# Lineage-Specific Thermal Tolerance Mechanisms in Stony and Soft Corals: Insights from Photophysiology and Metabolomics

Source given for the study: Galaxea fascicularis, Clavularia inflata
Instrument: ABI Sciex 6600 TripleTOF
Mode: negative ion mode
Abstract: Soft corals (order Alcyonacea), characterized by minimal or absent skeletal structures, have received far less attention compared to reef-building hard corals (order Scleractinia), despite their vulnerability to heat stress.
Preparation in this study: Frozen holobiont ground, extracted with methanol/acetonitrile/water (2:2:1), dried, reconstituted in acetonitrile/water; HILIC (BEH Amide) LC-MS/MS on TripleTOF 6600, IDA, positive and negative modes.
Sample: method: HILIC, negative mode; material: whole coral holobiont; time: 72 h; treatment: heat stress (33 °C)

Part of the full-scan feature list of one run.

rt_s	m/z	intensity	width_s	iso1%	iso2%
61	519.118	2.6e3	6	-	-
61	812.468	1.8e3	4	-	-
62	368.014	1.4e4	16	-	-
62	366.016	1.3e4	17	-	-
62	315.911	6.8e3	4	-	-
62	313.913	5.2e3	6	-	-
62	447.128	5.0e3	11	-	-
62	387.248	4.5e3	6	-	-
62	449.132	3.6e3	10	-	-
62	434.106	2.2e3	3	-	-
62	445.115	1.4e3	6	-	-
63	865.508	1.8e4	8	46	-
63	824.572	1.3e4	12	59	-
63	864.529	9.4e3	9	-	-
63	862.531	7.0e3	10	46	-
63	800.554	5.5e3	11	-	-
63	812.553	5.3e3	9	-	-
63	852.601	5.3e3	7	-	-
63	226.306	5.0e3	13	-	-
63	235.132	3.5e3	5	-	-
63	776.559	2.9e3	5	-	-
63	727.277	2.4e3	5	-	-
63	487.285	2.4e3	4	-	-
63	868.601	2.2e3	5	-	-
63	293.135	2.2e3	15	-	-
63	399.211	2.2e3	7	-	-
63	829.568	1.6e4	18	84	-
63	245.030	1.5e4	9	-	-
63	832.569	1.3e4	18	54	-
63	810.636	8.5e3	7	48	-
63	858.597	8.1e3	9	57	75
63	796.625	5.5e3	7	-	-
63	814.553	5.0e3	12	-	-
63	885.475	4.6e3	3	-	-
63	808.613	4.3e3	5	-	-
63	129.055	4.0e3	18	-	-
63	778.565	3.9e3	4	-	-
63	993.536	3.6e3	5	-	-
63	801.539	2.9e3	10	-	-
63	798.557	2.8e3	8	-	-
63	172.990	2.4e3	7	-	-
63	222.990	2.4e3	19	-	-
63	779.552	2.3e3	10	-	-
63	277.178	1.6e3	4	-	-
64	267.194	2.2e4	20	-	-
64	446.199	1.2e4	6	26	-
64	269.210	1.1e4	12	-	-
64	293.175	9.8e3	12	-	-
64	857.606	5.6e3	4	-	-
64	245.012	5.3e3	20	-	-
64	846.606	4.1e3	15	-	-
64	845.599	3.6e3	10	-	-
64	861.587	3.5e3	12	-	-
64	233.989	3.0e3	6	-	-
64	842.623	3.0e3	5	-	-
64	373.233	3.0e3	5	-	-
64	96.960	2.9e3	17	-	-
64	807.574	2.9e3	13	-	-
64	419.182	2.6e3	9	-	-
64	725.281	2.5e3	4	-	-
64	1018.572	2.5e3	5	-	-
64	406.222	1.8e3	8	-	-
64	158.126	1.5e3	3	-	-
65	854.619	1.3e4	18	56	44
65	802.549	1.1e4	7	38	-
65	782.608	1.0e4	7	43	-
65	175.006	7.5e3	10	-	-
65	439.193	6.1e3	8	-	-
65	264.966	4.2e3	20	-	-
65	867.521	4.0e3	7	50	-
65	296.984	3.8e3	7	-	-
65	393.258	3.2e3	4	-	-
65	861.600	3.2e3	5	-	-
65	813.546	3.2e3	7	-	-
65	265.107	2.7e3	10	-	-
65	403.256	2.4e3	3	-	-
65	387.176	2.4e3	6	-	-
65	502.188	2.3e3	8	-	-
65	189.127	2.2e3	6	-	-
65	304.234	2.0e3	12	-	-
65	582.397	1.7e3	3	-	-
65	251.127	1.1e4	7	-	-
65	831.578	5.9e3	16	-	-
65	223.132	4.8e3	6	-	-
65	311.999	4.5e3	5	-	-
65	233.116	3.9e3	11	-	-
65	645.355	3.5e3	5	-	-
65	418.221	3.1e3	9	-	-
65	119.975	2.8e3	19	-	-
65	596.441	2.1e3	8	-	-
65	181.086	1.7e3	6	-	-
66	839.491	1.6e4	10	50	-
66	279.231	1.0e4	17	15	-
66	268.198	4.0e3	13	-	-
66	553.263	3.7e3	16	-	-
66	556.379	3.0e3	19	-	-
66	681.334	2.3e3	5	-	-
66	397.191	2.2e3	3	-	-
66	229.055	1.8e3	3	-	-
66	141.923	1.7e3	11	-	-
66	129.091	1.7e3	7	-	-
66	217.096	1.7e3	5	-	-
66	61.798	1.5e3	38	-	-
67	841.504	9.1e3	10	40	-
67	371.193	8.8e3	10	-	-
67	281.246	7.6e3	20	-	-
67	247.132	4.7e3	8	-	-
67	219.174	4.6e3	92	-	-
67	837.476	4.4e3	10	-	-
67	754.567	4.0e3	13	-	-
67	334.161	3.4e3	10	-	-
67	172.025	1.9e3	16	-	-
67	286.090	1.4e3	4	-	-
67	157.123	1.4e4	68	-	-
67	417.221	7.7e3	8	-	-
67	182.999	6.5e3	11	-	-
67	339.192	6.3e3	15	-	-
67	805.545	4.5e3	7	-	-
67	262.987	3.3e3	46	-	-
67	257.211	2.4e3	8	-	-
67	622.315	2.2e3	5	-	-
67	241.216	1.7e3	9	-	-
67	118.927	1.6e3	25	-	-
68	256.235	1.5e4	52	-	-
68	210.022	1.3e4	20	15	-
68	221.117	6.1e3	15	-	-
68	420.196	5.0e3	7	-	-
68	248.187	4.9e3	80	-	-
68	184.133	4.6e3	9	-	-
68	125.928	4.3e3	53	-	-
68	220.145	3.8e3	46	-	-
68	265.110	3.2e3	11	-	-
68	249.757	3.2e3	15	-	-
68	393.176	2.9e3	7	-	-
68	693.427	2.5e3	5	-	-
68	421.192	2.4e3	5	-	-
68	250.071	2.4e3	16	-	-
68	190.087	2.4e3	7	-	-
68	251.101	2.1e3	17	-	-
68	474.252	1.7e3	7	-	-
68	179.107	1.7e3	6	-	-
68	236.098	1.6e3	5	-	-
69	311.219	1.5e4	11	18	-
69	99.925	1.2e4	57	-	-
69	169.086	9.9e3	11	-	-
69	843.520	4.9e3	11	49	-
69	139.076	4.8e3	14	-	-
69	525.273	4.6e3	19	-	-
69	228.123	3.9e3	11	-	-
69	325.192	3.2e3	11	-	-
69	778.558	3.1e3	5	-	-
69	416.203	2.9e3	8	-	-
69	287.199	2.5e3	17	-	-
69	220.107	2.0e3	15	-	-
69	372.199	2.0e3	5	-	-
69	396.200	1.7e3	13	-	-
69	845.539	1.2e4	9	49	28
69	277.113	6.0e3	5	-	-
69	515.282	5.9e3	6	-	-
69	430.204	5.9e3	6	31	-
69	117.928	5.9e3	45	-	-
69	243.195	5.8e3	11	-	-
69	591.255	5.2e3	6	37	-
69	171.076	4.1e3	10	-	-
69	143.107	4.0e3	57	-	-
69	778.566	3.7e3	14	-	-
69	358.208	3.2e3	12	-	-
69	100.929	2.6e3	45	-	-
69	185.080	2.1e3	5	-	-
69	135.970	2.1e3	39	-	-
69	391.160	2.0e3	10	-	-
69	691.412	1.9e3	3	-	-
69	138.060	1.9e3	18	-	-
69	277.215	1.6e3	6	-	-
70	137.060	1.6e4	12	-	-
70	188.001	1.3e4	19	-	-
70	199.169	4.7e3	68	-	-
70	369.178	3.8e3	9	-	-
70	811.461	3.4e3	12	50	-
70	167.070	2.9e3	11	-	-
70	633.433	2.7e3	8	-	-
70	261.007	2.5e3	18	-	-
70	243.053	2.1e3	16	-	-
70	305.817	2.0e3	39	-	-
70	409.220	1.7e3	9	-	-
71	405.274	2.4e4	10	26	-
71	813.476	2.1e4	11	49	-
71	349.234	1.4e4	10	24	-
71	292.120	1.1e4	12	-	-
71	355.187	4.8e3	22	-	-
71	193.122	4.7e3	15	-	-
71	339.975	3.2e3	12	-	-
71	847.564	3.1e3	10	-	-
71	337.171	3.0e3	7	-	-
71	185.154	2.8e3	19	-	-
71	403.183	2.4e3	5	-	-
71	332.151	2.1e3	10	-	-
71	340.195	1.9e3	6	-	-
71	239.049	2.3e4	16	-	-
71	815.491	2.1e4	13	45	-
71	789.477	1.8e4	14	50	-
71	124.040	1.8e4	18	-	-
71	357.204	1.4e4	13	-	-
71	415.183	1.0e4	9	-	-
71	325.027	8.5e3	19	-	-
71	148.040	7.7e3	20	-	-
71	275.015	6.9e3	10	-	-
71	276.086	5.4e3	19	-	-
71	403.258	4.8e3	9	-	-
71	387.177	3.8e3	21	-	-
71	637.261	3.7e3	6	-	-
71	726.541	3.6e3	11	-	-
71	150.055	2.6e3	15	-	-
71	344.023	2.5e3	13	-	-
71	673.239	2.4e3	5	-	-
71	218.042	2.4e3	16	-	-
71	177.091	2.0e3	24	-	-
71	231.099	2.0e3	5	-	-
71	255.043	1.8e3	9	-	-
71	323.219	1.8e3	5	-	-
72	771.510	9.3e3	10	-	-
72	281.037	7.4e3	19	-	-
72	233.153	7.2e3	73	-	-
72	227.200	5.0e3	51	-	-
72	787.459	4.9e3	11	-	-
72	423.198	3.0e3	11	-	-
72	570.295	2.6e3	11	-	-
72	348.223	2.3e3	3	-	-
72	374.201	2.3e3	16	-	-
72	179.069	2.0e3	6	-	-
72	399.201	1.7e3	4	-	-
73	293.210	1.2e4	7	17	-
73	635.447	7.7e3	9	46	-
73	621.432	6.0e3	9	36	-
73	513.269	3.9e3	3	-	-
73	163.075	3.1e3	15	-	-
73	180.031	3.0e3	28	-	-
73	481.106	2.8e3	8	-	-
73	522.269	2.7e3	18	-	-
73	239.293	2.7e3	15	-	-
73	149.986	2.3e3	46	-	-
73	243.017	2.1e3	9	-	-
73	216.037	1.6e3	5	-	-
73	571.304	1.1e4	9	-	-
73	572.267	5.9e3	10	-	-
73	647.448	2.4e3	6	-	-
73	848.441	2.0e3	10	-	-
73	842.591	1.8e3	8	-	-
73	145.049	1.7e3	20	-	-
73	439.302	1.6e3	3	-	-
73	223.068	1.5e3	10	-	-
74	199.133	1.7e4	13	14	-
74	804.563	6.5e3	7	-	-
74	217.143	5.6e3	7	-	-
74	178.050	4.1e3	14	-	-
74	785.444	3.9e3	10	-	-
74	503.087	2.8e3	11	-	-
74	607.416	2.5e3	5	-	-
74	263.127	2.5e3	13	-	-
74	321.239	1.9e3	4	-	-
75	413.178	2.5e4	9	24	-
75	476.173	1.0e4	8	28	-
75	779.493	8.8e3	12	-	-
75	371.184	4.7e3	32	-	-
75	121.029	4.5e3	75	-	-
75	712.530	4.2e3	7	-	-
75	170.996	3.4e3	12	-	-
75	776.550	3.0e3	12	-	-
75	445.151	2.5e3	7	-	-
75	845.604	2.4e3	7	-	-
75	243.174	2.4e3	7	-	-
75	163.051	2.2e3	13	-	-
75	195.444	2.1e3	16	-	-
75	775.524	2.1e3	8	-	-
75	134.894	1.9e3	10	-	-
75	878.484	1.7e3	6	-	-
75	293.134	1.6e3	6	-	-
75	273.184	1.6e4	5	17	-
75	283.117	7.6e3	16	-	-
75	437.285	3.8e3	10	-	-
75	780.579	3.4e3	12	-	-
75	487.291	3.2e3	8	-	-
75	229.196	2.4e3	3	-	-
75	369.171	2.3e3	7	-	-
75	577.253	2.0e3	3	-	-
75	246.076	1.9e3	15	-	-
75	297.131	1.7e3	9	-	-
76	303.097	8.3e3	19	-	-
76	300.038	6.2e3	18	-	-
76	818.591	5.2e3	5	-	-
76	850.453	4.9e3	11	54	-
76	955.532	3.3e3	15	-	-
76	321.107	3.2e3	30	-	-
76	139.039	2.9e3	20	-	-
76	763.035	2.6e3	13	-	-
76	847.472	2.4e3	5	-	-
76	269.083	2.4e3	7	-	-
76	233.040	2.3e3	32	-	-
76	136.040	2.0e3	28	-	-
76	222.071	1.7e3	8	-	-
76	208.070	1.6e3	7	-	-
76	909.547	1.5e3	14	-	-
76	60.017	1.4e3	8	-	-
77	761.444	1.1e4	12	40	-
77	743.480	6.7e3	12	71	-
77	348.187	6.3e3	20	-	-
77	364.255	5.9e3	7	-	-
77	991.553	5.8e3	11	55	-
77	856.604	4.2e3	7	-	-
77	780.496	3.7e3	9	40	-
77	798.562	3.1e3	10	-	-
77	820.607	3.1e3	5	-	-
77	209.117	2.7e3	24	-	-
77	805.560	2.7e3	7	-	-
77	392.107	2.4e3	27	-	-
77	143.070	1.6e3	8	-	-
77	751.462	1.6e3	3	-	-
77	996.535	1.6e3	7	-	-
77	823.431	1.6e3	4	-	-
77	929.518	1.5e3	5	-	-
77	411.235	1.7e4	9	21	-
77	757.496	1.2e4	12	52	-
77	373.198	9.9e3	25	-	-
77	816.573	5.2e3	7	-	-
77	170.045	5.0e3	43	-	-
77	428.188	4.3e3	9	-	-
77	339.188	4.1e3	6	-	-
77	278.103	3.8e3	40	-	-
77	258.060	3.7e3	27	-	-
77	207.102	3.4e3	12	-	-
77	160.061	3.1e3	45	-	-
77	796.610	3.1e3	7	-	-
77	206.021	2.6e3	37	-	-
77	421.185	2.4e3	6	-	-
77	579.275	1.9e3	10	-	-
77	137.024	1.7e3	3	-	-
77	853.601	1.4e3	7	-	-
78	435.283	5.8e3	12	-	-
78	739.449	5.4e3	14	-	-
78	317.031	2.7e3	16	-	-
78	795.605	2.3e3	5	-	-
78	225.036	2.2e3	18	-	-
78	98.028	2.0e3	12	-	-
79	114.935	1.2e4	74	-	-
79	171.138	7.8e3	66	-	-
79	115.039	6.7e3	53	-	-
79	699.354	2.6e3	11	-	-
79	812.573	2.6e3	6	-	-
79	83.014	2.5e3	51	-	-
79	267.062	1.8e3	6	-	-
79	217.028	9.2e3	60	-	-
80	97.029	1.9e4	49	-	-
80	251.051	1.2e4	49	-	-
80	287.163	7.6e3	10	-	-
80	357.194	4.9e3	4	-	-
80	265.108	3.9e3	10	-	-
80	115.076	3.3e3	8	-	-
80	339.192	3.0e3	8	-	-
80	355.244	1.8e3	7	-	-
80	217.002	1.6e3	9	-	-
80	303.158	1.2e4	9	-	-
80	745.494	9.4e3	12	53	-
80	281.173	7.6e3	12	-	-
80	195.101	4.7e3	14	-	-
80	87.009	4.2e3	63	-	-
80	794.600	4.2e3	5	-	-
80	183.102	3.9e3	28	-	-
80	311.167	3.1e3	5	-	-
80	754.560	2.5e3	14	-	-
80	225.111	2.5e3	13	-	-
80	191.107	2.4e3	38	-	-
80	825.584	2.3e3	5	-	-
80	759.505	2.2e3	6	-	-
80	353.169	2.1e3	15	-	-
80	63.993	2.1e3	43	-	-
80	154.947	1.9e3	18	-	-
80	271.204	1.9e3	5	-	-
80	301.218	1.7e3	4	-	-
80	172.957	1.7e3	7	-	-
81	113.024	2.6e4	33	-	-
81	166.050	1.2e4	26	-	-
81	313.178	1.0e4	10	22	-
81	747.509	7.7e3	14	-	-
81	269.189	7.2e3	7	-	-
81	283.189	7.1e3	16	-	-
81	193.086	5.9e3	12	-	-
81	71.014	5.0e3	41	-	-
81	936.577	4.7e3	7	-	-
81	347.218	4.7e3	7	-	-
81	527.248	4.5e3	25	-	-
81	856.616	3.9e3	2	-	-
81	460.178	3.8e3	10	-	-
81	1018.557	3.3e3	4	-	-
81	598.289	3.2e3	12	-	-
81	85.029	3.0e3	10	-	-
81	412.192	2.3e3	5	-	-
81	621.283	2.2e3	8	-	-
81	95.013	2.1e3	33	-	-
81	343.152	2.1e3	8	-	-
81	398.189	2.0e3	7	-	-
